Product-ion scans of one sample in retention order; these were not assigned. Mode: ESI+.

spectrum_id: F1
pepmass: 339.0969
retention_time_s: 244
peakList:
  81.033: 161
  85.027: 45
  109.032: 62
  117.036: 69
  145.029: 339
  177.054: 1000
  178.057: 90

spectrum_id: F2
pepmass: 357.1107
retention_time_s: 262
peakList:
  145.029: 193
  177.054: 1000
  178.060: 110

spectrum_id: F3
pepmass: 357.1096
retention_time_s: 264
peakList:
  145.030: 163
  177.055: 1000
  178.059: 103

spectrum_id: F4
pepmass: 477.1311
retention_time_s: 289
peakList:
  135.044: 43
  163.040: 1000
  164.041: 54
  177.049: 116
  325.092: 126
  326.123: 56

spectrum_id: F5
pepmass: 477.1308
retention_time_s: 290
peakList:
  97.029: 94
  135.048: 45
  153.054: 53
  163.039: 1000
  164.044: 146
  177.054: 104
  181.050: 41
  325.088: 186

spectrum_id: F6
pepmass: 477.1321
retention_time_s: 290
peakList:
  97.030: 62
  153.057: 57
  163.039: 1000
  164.041: 132
  177.055: 88
  325.094: 113

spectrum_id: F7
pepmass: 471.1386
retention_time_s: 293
peakList:
  71.048: 192
  85.029: 305
  97.028: 47
  129.051: 163
  147.067: 85
  163.039: 1000
  164.043: 105
  325.087: 148
  325.134: 72

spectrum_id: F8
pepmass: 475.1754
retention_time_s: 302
peakList:
  145.032: 76
  163.035: 135
  177.056: 1000
  178.059: 112
  339.109: 56

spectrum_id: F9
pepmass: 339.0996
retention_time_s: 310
peakList:
  81.034: 104
  85.029: 123
  109.023: 93
  145.029: 246
  177.055: 1000
  177.156: 55
  178.057: 64
  321.098: 58

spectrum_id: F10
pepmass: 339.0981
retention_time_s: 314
peakList:
  69.033: 64
  81.031: 127
  97.030: 66
  99.042: 66
  109.025: 89
  137.063: 53
  145.027: 446
  146.028: 64
  149.065: 53
  177.056: 1000
  178.055: 127
  322.102: 55

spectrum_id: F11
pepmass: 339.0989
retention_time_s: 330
peakList:
  69.033: 56
  81.035: 90
  85.027: 47
  109.029: 62
  117.033: 45
  127.037: 52
  145.029: 375
  149.058: 40
  177.054: 1000
  178.053: 141
  321.094: 48

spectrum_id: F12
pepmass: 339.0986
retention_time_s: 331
peakList:
  69.033: 70
  81.034: 61
  85.027: 42
  109.027: 58
  145.029: 343
  177.055: 1000
  178.061: 144

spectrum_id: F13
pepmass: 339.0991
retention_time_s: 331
peakList:
  69.030: 58
  81.031: 131
  85.029: 76
  109.025: 45
  117.033: 41
  145.028: 247
  149.079: 51
  177.056: 1000
  178.059: 101

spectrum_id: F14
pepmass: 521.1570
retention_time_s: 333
peakList:
  123.045: 55
  177.054: 1000
  178.056: 159
  321.094: 81
  339.109: 164
  341.103: 56
  341.146: 53

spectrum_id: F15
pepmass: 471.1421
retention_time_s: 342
peakList:
  71.049: 271
  85.030: 348
  129.054: 236
  147.065: 85
  163.040: 1000
  164.045: 85
  325.094: 152

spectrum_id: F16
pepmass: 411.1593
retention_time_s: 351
peakList:
  79.054: 97
  83.049: 169
  91.051: 44
  93.071: 212
  103.055: 437
  121.065: 1000
  122.069: 75
  131.049: 231
  149.060: 383
  150.065: 49

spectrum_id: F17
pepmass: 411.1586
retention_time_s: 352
peakList:
  77.039: 45
  79.056: 58
  83.050: 151
  91.055: 57
  93.071: 243
  101.060: 52
  103.055: 466
  121.065: 1000
  122.069: 72
  131.049: 197
  149.061: 392
  150.064: 45

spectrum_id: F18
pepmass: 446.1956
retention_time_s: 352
peakList:
  79.054: 68
  83.049: 106
  93.068: 123
  103.055: 350
  121.065: 1000
  122.068: 90
  131.049: 677
  132.052: 65
  149.061: 856
  150.063: 140
  231.102: 492
  232.108: 76
  249.114: 88
  287.056: 783

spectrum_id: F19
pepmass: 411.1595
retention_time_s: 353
peakList:
  79.053: 75
  83.050: 153
  91.053: 70
  93.070: 195
  103.054: 526
  104.058: 48
  121.065: 1000
  122.068: 104
  131.048: 256
  149.060: 436

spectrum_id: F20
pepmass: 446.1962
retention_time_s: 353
peakList:
  83.050: 237
  91.056: 55
  93.071: 169
  103.054: 530
  121.066: 1000
  122.067: 143
  131.049: 780
  132.052: 93
  149.061: 949
  150.062: 65
  231.102: 446
  232.109: 97
  249.114: 129
  287.055: 916

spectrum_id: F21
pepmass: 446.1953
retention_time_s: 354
peakList:
  83.049: 156
  93.070: 179
  103.055: 416
  121.065: 919
  122.070: 110
  131.049: 736
  132.055: 68
  149.060: 847
  150.063: 83
  230.758: 57
  231.104: 366
  232.111: 70
  249.110: 97
  287.055: 1000

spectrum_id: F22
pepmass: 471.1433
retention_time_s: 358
peakList:
  71.049: 269
  85.028: 318
  129.055: 224
  147.065: 103
  163.039: 1000
  164.044: 96
  325.093: 130

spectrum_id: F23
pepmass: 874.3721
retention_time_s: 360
peakList:
  149.062: 144
  231.102: 289
  232.096: 58
  249.112: 1000
  250.116: 85
  393.164: 42
  411.167: 593
  412.166: 143
  446.204: 293
  446.330: 44
  447.196: 59

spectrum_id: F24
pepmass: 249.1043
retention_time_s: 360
peakList:
  77.040: 337
  78.036: 70
  79.054: 214
  83.048: 300
  91.054: 714
  92.057: 55
  93.071: 974
  94.074: 58
  103.054: 1000
  104.058: 118
  105.044: 97
  111.049: 51
  121.065: 790
  131.051: 110

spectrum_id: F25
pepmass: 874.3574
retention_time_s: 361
peakList:
  149.059: 88
  231.102: 274
  231.179: 45
  232.111: 73
  249.112: 1000
  250.119: 74
  393.152: 58
  411.168: 508
  412.162: 83
  446.199: 358
  447.202: 56

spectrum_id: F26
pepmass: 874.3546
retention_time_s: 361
peakList:
  149.061: 211
  231.105: 296
  232.109: 57
  249.112: 1000
  250.118: 159
  393.162: 42
  411.168: 577
  412.169: 156
  446.201: 351
  447.206: 68

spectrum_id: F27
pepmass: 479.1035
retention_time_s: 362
peakList:
  163.039: 1000
  164.048: 111
  317.067: 854
  318.069: 191
  325.094: 241
  326.088: 73

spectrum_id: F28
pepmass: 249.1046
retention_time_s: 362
peakList:
  77.038: 333
  79.055: 86
  83.049: 166
  91.055: 424
  92.059: 61
  93.070: 1000
  94.073: 113
  95.047: 54
  103.054: 851
  104.064: 61
  105.041: 57
  121.065: 814
  131.048: 118
  150.063: 70

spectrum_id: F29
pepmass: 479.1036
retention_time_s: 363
peakList:
  163.040: 312
  317.065: 1000
  318.067: 160
  325.091: 142

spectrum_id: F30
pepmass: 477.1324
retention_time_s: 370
peakList:
  121.068: 51
  135.043: 50
  147.044: 66
  163.039: 1000
  164.040: 106
  165.049: 46
  181.049: 95
  317.066: 326
  318.060: 41
  325.095: 140

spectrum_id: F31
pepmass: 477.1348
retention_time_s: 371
peakList:
  97.027: 57
  121.065: 53
  131.049: 48
  135.042: 55
  137.027: 53
  153.070: 55
  163.039: 1000
  164.043: 169
  165.044: 48
  181.052: 81
  317.072: 180
  325.095: 128

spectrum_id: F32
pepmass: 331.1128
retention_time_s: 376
peakList:
  79.053: 87
  81.068: 260
  91.053: 69
  103.059: 170
  109.068: 112
  131.049: 1000
  132.052: 153
  137.061: 99
  148.061: 45
  151.082: 121
  163.038: 225
  165.056: 79
  229.061: 56

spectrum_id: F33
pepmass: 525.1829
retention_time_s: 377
peakList:
  145.028: 51
  147.043: 280
  151.075: 176
  163.047: 69
  169.086: 76
  177.056: 1000
  178.059: 107
  292.089: 42
  321.112: 67
  339.105: 94

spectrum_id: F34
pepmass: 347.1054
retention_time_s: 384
peakList:
  79.053: 70
  103.053: 125
  107.049: 54
  131.049: 1000
  132.052: 111
  135.043: 144
  149.062: 96
  163.038: 131

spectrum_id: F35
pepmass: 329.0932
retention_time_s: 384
peakList:
  71.021: 47
  95.097: 41
  103.054: 179
  107.048: 51
  131.050: 1000
  132.053: 121
  135.045: 298
  153.048: 41
  159.085: 47
  163.050: 83
  181.048: 70
  265.129: 44

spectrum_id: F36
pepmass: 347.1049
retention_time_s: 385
peakList:
  79.055: 59
  103.055: 136
  107.048: 124
  131.050: 1000
  132.051: 134
  135.046: 150
  163.042: 216

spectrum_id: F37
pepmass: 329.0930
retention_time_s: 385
peakList:
  77.039: 45
  79.053: 40
  103.054: 169
  107.048: 86
  131.049: 1000
  132.055: 83
  135.045: 155
  163.037: 86

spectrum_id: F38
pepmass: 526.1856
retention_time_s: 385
peakList:
  103.053: 119
  107.049: 103
  131.049: 1000
  132.059: 56
  135.042: 298
  149.059: 58
  153.062: 85
  163.042: 216
  177.055: 107
  181.051: 250
  293.105: 104
  311.091: 78
  311.130: 66
  347.123: 62

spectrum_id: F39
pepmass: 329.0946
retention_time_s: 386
peakList:
  103.054: 134
  107.051: 77
  131.048: 1000
  132.055: 107
  135.044: 133
  163.041: 96
  181.054: 101

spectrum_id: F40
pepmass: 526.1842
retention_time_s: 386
peakList:
  131.049: 1000
  132.055: 75
  135.045: 283
  147.039: 51
  163.038: 245
  177.057: 76
  181.051: 237
  293.107: 74
  311.090: 64
  329.109: 42
  347.110: 59

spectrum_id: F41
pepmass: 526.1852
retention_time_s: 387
peakList:
  107.047: 54
  131.049: 1000
  132.050: 133
  135.046: 292
  149.099: 107
  153.069: 49
  163.039: 280
  177.055: 107
  181.049: 210
  182.052: 49
  293.098: 96
  311.092: 61
  312.111: 42
  347.116: 52

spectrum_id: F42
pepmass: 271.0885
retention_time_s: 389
peakList:
  77.038: 351
  79.057: 117
  81.035: 51
  91.054: 353
  93.071: 1000
  103.054: 977
  104.059: 109
  105.035: 437
  121.064: 915
  122.071: 60
  131.051: 50
  147.106: 69
  149.062: 93

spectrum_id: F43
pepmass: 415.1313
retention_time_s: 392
peakList:
  79.058: 45
  105.033: 1000
  106.036: 125
  121.070: 94
  127.037: 47
  131.049: 572
  132.061: 78
  149.063: 99
  150.076: 51
  173.058: 55
  254.083: 48
  293.108: 62
  399.107: 46

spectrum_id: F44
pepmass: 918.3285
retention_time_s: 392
peakList:
  131.057: 44
  149.062: 170
  253.091: 211
  271.095: 1000
  272.099: 131
  415.145: 42
  433.149: 417
  434.160: 83
  468.186: 430
  469.183: 144
  470.192: 62

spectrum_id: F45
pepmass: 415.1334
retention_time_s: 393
peakList:
  77.039: 73
  85.025: 47
  93.067: 87
  105.034: 1000
  106.038: 113
  127.035: 77
  131.049: 643
  132.056: 70
  149.059: 140
  150.061: 40
  191.078: 43
  253.086: 87
  293.125: 41

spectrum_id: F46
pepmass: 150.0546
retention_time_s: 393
peakList:
  65.040: 77
  77.038: 1000
  78.043: 128
  81.031: 63
  89.037: 84
  89.057: 47
  91.055: 644
  92.056: 70
  92.078: 85
  93.071: 119
  95.049: 153
  103.055: 254
  105.041: 69
  121.061: 83

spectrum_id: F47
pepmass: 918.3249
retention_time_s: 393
peakList:
  149.057: 151
  253.086: 375
  254.091: 40
  271.097: 1000
  272.097: 201
  415.133: 67
  415.195: 51
  433.148: 415
  434.154: 100
  468.185: 577
  469.191: 125

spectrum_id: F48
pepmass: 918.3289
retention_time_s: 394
peakList:
  149.060: 165
  253.091: 236
  271.096: 1000
  272.101: 163
  415.139: 68
  416.153: 49
  433.149: 359
  434.156: 104
  435.174: 75
  468.186: 708
  469.196: 160

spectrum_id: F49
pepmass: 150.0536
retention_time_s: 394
peakList:
  69.035: 66
  77.039: 1000
  78.043: 287
  79.054: 78
  81.036: 96
  89.039: 82
  91.054: 658
  92.059: 135
  93.071: 193
  95.050: 86
  103.051: 176
  104.054: 59
  105.044: 209
  106.044: 62

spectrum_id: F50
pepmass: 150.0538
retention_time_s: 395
peakList:
  65.038: 55
  77.038: 1000
  78.041: 160
  79.051: 194
  81.034: 56
  89.038: 89
  91.054: 852
  92.057: 75
  93.069: 291
  95.049: 165
  96.054: 71
  103.055: 134
  104.056: 62
  105.045: 213

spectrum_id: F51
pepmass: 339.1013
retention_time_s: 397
peakList:
  81.030: 127
  105.073: 69
  109.030: 88
  111.137: 58
  127.031: 55
  145.026: 484
  149.057: 68
  160.101: 57
  177.055: 1000
  178.055: 100
  208.108: 60
  305.078: 90

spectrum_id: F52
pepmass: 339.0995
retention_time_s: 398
peakList:
  97.028: 91
  117.030: 61
  145.029: 389
  149.061: 57
  177.056: 1000
  178.058: 131

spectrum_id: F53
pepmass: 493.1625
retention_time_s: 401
peakList:
  107.083: 45
  113.054: 48
  121.099: 84
  131.050: 62
  167.112: 68
  177.056: 1000
  178.060: 119
  195.067: 75
  311.144: 50
  339.107: 232
  340.124: 69
  341.112: 68

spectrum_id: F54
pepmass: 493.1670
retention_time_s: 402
peakList:
  121.100: 44
  131.051: 103
  145.034: 47
  177.055: 1000
  178.060: 91
  339.115: 216
  340.124: 53

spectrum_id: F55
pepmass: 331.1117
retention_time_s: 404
peakList:
  79.057: 54
  81.067: 54
  91.052: 80
  103.054: 214
  109.070: 55
  119.048: 129
  119.088: 61
  121.026: 57
  123.047: 53
  131.050: 1000
  132.053: 93
  137.057: 136
  177.054: 62
  231.127: 48

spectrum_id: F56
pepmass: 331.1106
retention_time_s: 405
peakList:
  81.069: 139
  103.055: 104
  109.063: 78
  119.048: 59
  123.044: 50
  131.049: 1000
  132.053: 81
  137.060: 109
  165.057: 47

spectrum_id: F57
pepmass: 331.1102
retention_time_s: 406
peakList:
  79.054: 47
  81.071: 83
  91.055: 69
  103.054: 135
  109.064: 86
  119.051: 56
  123.042: 44
  131.049: 1000
  132.052: 115
  137.061: 86
  165.053: 46

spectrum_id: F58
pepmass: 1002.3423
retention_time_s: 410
peakList:
  131.048: 111
  183.069: 73
  313.108: 459
  314.120: 48
  331.117: 1000
  332.124: 159
  333.124: 43
  493.173: 245
  494.170: 57
  510.192: 71
  512.692: 42

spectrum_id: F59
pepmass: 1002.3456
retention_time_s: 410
peakList:
  131.049: 114
  165.055: 113
  183.064: 66
  313.109: 584
  314.114: 89
  331.118: 1000
  332.124: 271
  475.167: 43
  493.177: 255
  494.175: 143
  494.240: 43
  510.193: 56

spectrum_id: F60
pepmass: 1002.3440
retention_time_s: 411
peakList:
  131.050: 100
  165.054: 93
  313.109: 496
  314.114: 109
  331.118: 1000
  331.215: 47
  332.122: 138
  493.176: 224
  510.216: 68

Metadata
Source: Eremophila mitchellii
Instrument: micrOTOF-Q II
Setting: widespread
Phylogenetic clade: h
Material: leaf extract
Project: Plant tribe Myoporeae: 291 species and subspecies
